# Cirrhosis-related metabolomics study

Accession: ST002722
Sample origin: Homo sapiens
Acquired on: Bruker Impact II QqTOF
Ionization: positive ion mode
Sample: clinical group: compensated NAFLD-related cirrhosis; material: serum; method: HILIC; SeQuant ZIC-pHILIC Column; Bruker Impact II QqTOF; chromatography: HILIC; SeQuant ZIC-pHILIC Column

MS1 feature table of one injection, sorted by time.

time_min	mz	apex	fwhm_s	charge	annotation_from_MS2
5.68	468.308	8.4e3	41	-	C22H47NO7P+
5.68	466.319	8.0e3	12	1
5.73	482.325	9.4e3	44	-
5.73	930.581	5.2e3	50	-
5.73	73.065	3.0e3	69	-
5.73	438.298	2.9e3	21	-
5.73	954.582	2.5e3	38	1
5.78	393.240	1.1e4	86	1	C19H38O6P+
5.78	906.582	1.1e4	41	1
5.78	454.293	9.0e3	38	1
5.78	932.596	5.7e3	47	1
5.78	934.614	4.4e3	38	1
5.78	419.256	2.8e3	75	-
5.78	512.335	2.4e3	26	1
5.88	411.251	9.6e3	86	-
5.88	437.266	4.7e3	86	-
5.93	452.277	6.5e3	86	1
5.93	417.240	3.3e3	89	-
5.98	428.277	9.8e3	86	1
6.02	220.117	4.1e3	14	-
6.07	643.380	5.0e3	17	1
6.12	459.251	2.7e3	89	1
6.17	435.250	6.8e3	86	-
6.22	132.065	3.0e3	26	-
6.37	151.061	2.9e3	13	-
6.37	412.254	2.7e3	86	-
6.46	510.389	3.5e3	92	1
6.46	476.278	2.8e3	86	-
6.49	120.065	8.7e3	27	-
6.68	240.101	4.9e3	14	1
6.78	626.354	5.1e3	17	1	C32H52NO11+
6.92	181.052	8.8e3	15	-
6.97	201.086	6.2e3	18	-
7.02	113.034	1.1e4	12	-
7.02	245.076	3.3e3	12	-
7.12	137.045	1.1e5	12	1
7.17	121.072	2.7e4	12	-
7.17	497.299	4.2e3	15	1
7.19	471.283	9.8e3	21	1
7.19	495.283	4.4e3	21	1
